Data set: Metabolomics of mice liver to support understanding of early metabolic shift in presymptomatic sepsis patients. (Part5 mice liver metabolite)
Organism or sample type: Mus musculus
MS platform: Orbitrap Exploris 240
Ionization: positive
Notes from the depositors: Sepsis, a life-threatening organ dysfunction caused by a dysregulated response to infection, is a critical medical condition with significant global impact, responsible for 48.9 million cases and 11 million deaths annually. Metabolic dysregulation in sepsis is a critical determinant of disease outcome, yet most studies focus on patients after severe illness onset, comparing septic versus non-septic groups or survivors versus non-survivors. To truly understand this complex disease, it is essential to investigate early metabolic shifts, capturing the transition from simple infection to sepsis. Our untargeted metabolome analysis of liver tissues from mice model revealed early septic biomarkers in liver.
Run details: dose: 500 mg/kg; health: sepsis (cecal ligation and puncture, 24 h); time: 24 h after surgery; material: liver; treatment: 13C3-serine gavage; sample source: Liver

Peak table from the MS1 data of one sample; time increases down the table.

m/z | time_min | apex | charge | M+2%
631.123 | 4.55 | 1.3e6 | - | -
175.023 | 4.55 | 5.6e5 | - | -
252.965 | 4.55 | 3.4e5 | - | -
416.298 | 4.55 | 3.2e5 | - | -
154.025 | 4.55 | 3.0e5 | - | -
395.203 | 4.55 | 2.8e5 | - | -
358.993 | 4.55 | 2.3e5 | - | -
104.071 | 4.58 | 1.7e6 | - | -
229.118 | 4.58 | 1.0e6 | 1 | -
197.090 | 4.58 | 2.9e5 | - | -
290.135 | 4.58 | 2.2e5 | - | -
283.129 | 4.59 | 1.2e6 | 1 | -
344.147 | 4.59 | 1.2e6 | 1 | -
262.140 | 4.59 | 1.1e6 | 1 | -
347.229 | 4.59 | 2.9e5 | - | -
381.230 | 4.59 | 2.3e5 | - | -
511.128 | 4.60 | 2.0e6 | - | -
86.096 | 4.60 | 7.9e5 | - | -
283.033 | 4.60 | 4.8e5 | - | -
345.002 | 4.60 | 4.6e5 | - | -
392.916 | 4.60 | 4.4e5 | 3 | -
133.050 | 4.60 | 3.5e5 | - | -
468.220 | 4.60 | 3.3e5 | - | -
255.132 | 4.60 | 2.7e5 | - | -
588.870 | 4.60 | 2.2e5 | - | -
150.058 | 4.61 | 4.9e5 | - | -
402.246 | 4.61 | 4.9e5 | 1 | -
217.118 | 4.61 | 3.8e5 | - | -
241.080 | 4.61 | 3.4e5 | - | -
120.066 | 4.61 | 2.1e5 | - | -
362.156 | 4.61 | 2.0e5 | - | -
69.045 | 4.62 | 4.4e5 | - | -
219.098 | 4.62 | 3.6e5 | - | -
130.050 | 4.62 | 2.6e5 | - | -
345.224 | 4.62 | 2.2e5 | - | -
277.103 | 4.62 | 2.0e5 | - | -
215.103 | 4.63 | 6.8e5 | 1 | -
222.656 | 4.63 | 6.5e5 | - | -
331.234 | 4.63 | 3.6e5 | - | -
232.129 | 4.64 | 9.6e5 | 1 | -
278.117 | 4.64 | 9.3e5 | - | -
214.119 | 4.64 | 7.7e5 | - | -
117.959 | 4.65 | 9.9e5 | - | -
268.500 | 4.65 | 6.4e5 | 3 | -
287.669 | 4.65 | 6.2e5 | 2 | -
86.060 | 4.65 | 2.5e5 | - | -
196.181 | 4.65 | 2.4e5 | - | -
257.101 | 4.65 | 2.1e5 | - | -
388.255 | 4.65 | 2.1e5 | - | -
338.075 | 4.66 | 1.6e6 | - | -
383.138 | 4.66 | 9.4e5 | 1 | -
112.051 | 4.66 | 5.3e5 | - | -
373.256 | 4.66 | 4.3e5 | - | -
147.076 | 4.66 | 2.2e5 | - | -
375.236 | 4.66 | 2.1e5 | 1 | -
204.134 | 4.68 | 6.7e5 | - | -
586.848 | 4.68 | 4.4e5 | 2 | -
235.129 | 4.68 | 4.3e5 | - | -
418.266 | 4.68 | 3.0e5 | - | -
391.568 | 4.68 | 2.2e5 | - | -
495.256 | 4.68 | 2.1e5 | - | -
359.204 | 4.69 | 8.2e5 | - | -
327.682 | 4.69 | 7.3e5 | - | -
334.161 | 4.69 | 2.0e5 | - | -
303.166 | 4.70 | 7.0e5 | - | -
291.648 | 4.70 | 6.1e5 | 2 | -
582.288 | 4.70 | 5.4e5 | - | -
325.148 | 4.70 | 3.3e5 | - | -
222.656 | 4.70 | 3.2e5 | - | -
260.197 | 4.71 | 1.5e6 | 1 | -
117.959 | 4.71 | 1.0e6 | - | -
307.025 | 4.71 | 8.4e5 | - | -
309.023 | 4.71 | 3.9e5 | - | -
347.028 | 4.71 | 3.2e5 | - | -
345.028 | 4.71 | 3.2e5 | - | -
306.166 | 4.71 | 2.5e5 | - | -
79.042 | 4.71 | 2.4e5 | - | -
222.980 | 4.71 | 2.2e5 | - | -
96.044 | 4.71 | 2.1e5 | - | -
80.049 | 4.72 | 9.8e5 | - | -
203.103 | 4.72 | 1.9e5 | - | -
185.165 | 4.73 | 1.9e6 | 1 | -
215.139 | 4.73 | 1.6e6 | 1 | -
279.137 | 4.73 | 4.5e5 | 1 | -
416.262 | 4.73 | 3.7e5 | - | -
90.055 | 4.73 | 2.5e5 | - | -
294.181 | 4.74 | 2.0e6 | 1 | -
86.096 | 4.74 | 9.3e5 | - | -
251.106 | 4.74 | 7.6e5 | - | -
258.174 | 4.74 | 4.3e5 | - | -
318.166 | 4.74 | 3.2e5 | 1 | -
269.161 | 4.74 | 3.0e5 | - | -
265.122 | 4.74 | 2.5e5 | - | -
374.240 | 4.74 | 2.2e5 | - | -
245.113 | 4.74 | 2.0e5 | - | -
267.134 | 4.77 | 1.0e6 | - | -
80.050 | 4.77 | 1.0e6 | - | -
500.319 | 4.77 | 6.2e5 | - | -
159.065 | 4.77 | 4.9e5 | - | -
345.224 | 4.77 | 2.0e5 | - | -
219.712 | 4.78 | 1.1e6 | 2 | -
443.801 | 4.78 | 7.7e5 | 2 | -
377.196 | 4.78 | 5.3e5 | - | -
324.195 | 4.78 | 4.8e5 | 2 | -
300.084 | 4.78 | 4.7e5 | - | -
265.182 | 4.78 | 3.7e5 | - | -
211.033 | 4.78 | 3.5e5 | - | -
296.203 | 4.78 | 3.1e5 | 3 | -
286.187 | 4.78 | 2.7e5 | - | -
281.117 | 4.78 | 2.0e5 | - | -
303.145 | 4.79 | 1.8e6 | 1 | -
233.113 | 4.79 | 8.3e5 | 1 | -
427.230 | 4.79 | 7.8e5 | - | -
166.072 | 4.79 | 3.4e5 | - | -
276.155 | 4.79 | 2.8e5 | - | -
339.059 | 4.80 | 1.5e6 | - | -
112.051 | 4.80 | 4.9e5 | - | -
488.264 | 4.80 | 3.3e5 | 2 | -
97.028 | 4.80 | 2.4e5 | - | -
398.222 | 4.80 | 2.3e5 | - | -
375.188 | 4.80 | 2.0e5 | - | -
72.044 | 4.81 | 1.2e6 | - | -
114.055 | 4.81 | 8.8e5 | - | -
126.066 | 4.81 | 7.5e5 | - | -
290.135 | 4.81 | 3.6e5 | - | -
144.066 | 4.81 | 3.4e5 | - | -
407.207 | 4.81 | 2.8e5 | - | -
245.161 | 4.82 | 7.2e5 | - | -
279.137 | 4.82 | 3.9e5 | - | -
236.128 | 4.82 | 3.3e5 | 1 | -
302.182 | 4.82 | 2.9e5 | - | -
452.770 | 4.82 | 2.8e5 | 2 | -
272.810 | 4.82 | 2.5e5 | - | -
261.661 | 4.83 | 3.3e5 | 2 | -
445.277 | 4.83 | 2.3e5 | - | -
156.138 | 4.83 | 1.9e5 | - | -
215.103 | 4.85 | 7.5e5 | - | -
238.093 | 4.85 | 5.1e5 | - | -
416.262 | 4.85 | 4.8e5 | 1 | -
417.246 | 4.85 | 2.8e5 | - | -
311.124 | 4.85 | 2.6e5 | - | -
322.186 | 4.85 | 2.3e5 | - | -
260.149 | 4.85 | 2.0e5 | - | -
252.159 | 4.86 | 8.9e5 | 1 | -
359.265 | 4.86 | 3.7e5 | - | -
222.656 | 4.86 | 3.4e5 | - | -
205.118 | 4.87 | 1.3e6 | 1 | -
407.251 | 4.87 | 8.4e5 | 2 | -
345.213 | 4.87 | 5.5e5 | - | -
347.193 | 4.87 | 5.4e5 | 1 | -
260.160 | 4.87 | 2.5e5 | - | -
317.182 | 4.88 | 3.4e5 | - | -
256.097 | 4.88 | 2.2e5 | - | -
287.039 | 4.89 | 4.4e5 | - | -
375.235 | 4.89 | 3.1e5 | 1 | -
358.712 | 4.89 | 2.6e5 | 2 | -
217.057 | 4.90 | 1.3e6 | 1 | -
174.051 | 4.90 | 1.0e6 | - | -
359.240 | 4.90 | 8.6e5 | - | -
254.038 | 4.90 | 7.5e5 | - | -
435.202 | 4.90 | 5.1e5 | 1 | -
376.172 | 4.90 | 3.2e5 | - | -
353.189 | 4.90 | 2.0e5 | - | -
164.057 | 4.92 | 8.0e5 | - | -
451.738 | 4.92 | 5.2e5 | - | -
165.041 | 4.92 | 4.7e5 | - | -
389.239 | 4.92 | 3.4e5 | 1 | -
113.035 | 4.93 | 1.2e6 | - | -
154.050 | 4.93 | 1.0e6 | - | -
175.048 | 4.93 | 5.2e5 | - | -
81.033 | 4.93 | 3.3e5 | - | -
168.066 | 4.93 | 3.0e5 | - | -
323.193 | 4.93 | 2.8e5 | - | -
117.055 | 4.93 | 2.7e5 | - | -
406.172 | 4.93 | 2.1e5 | - | -
277.122 | 4.93 | 2.0e5 | - | -
356.745 | 4.94 | 1.8e6 | 2 | -
253.118 | 4.94 | 1.1e6 | - | -
359.265 | 4.94 | 4.7e5 | - | -
430.241 | 4.94 | 3.0e5 | - | -
238.144 | 4.94 | 2.7e5 | - | -
251.106 | 4.95 | 3.3e5 | - | -
389.203 | 4.95 | 2.5e5 | - | -
174.055 | 4.95 | 2.0e5 | - | -
221.092 | 4.95 | 2.0e5 | - | -
112.051 | 4.96 | 5.0e5 | - | -
176.092 | 4.96 | 4.1e5 | - | -
258.108 | 4.96 | 2.3e5 | - | -
482.236 | 4.97 | 8.0e5 | 1 | -
292.133 | 4.97 | 5.8e5 | - | -
331.198 | 4.97 | 3.2e5 | - | -
345.225 | 4.97 | 3.1e5 | - | -
231.134 | 4.97 | 2.9e5 | - | -
239.103 | 4.98 | 1.9e6 | 1 | -
478.108 | 4.98 | 5.8e5 | 1 | -
463.214 | 4.98 | 4.5e5 | 3 | -
385.129 | 4.98 | 3.1e5 | - | -
694.317 | 4.98 | 2.3e5 | - | -
136.076 | 4.98 | 2.1e5 | - | -
452.568 | 4.98 | 2.1e5 | 3 | -
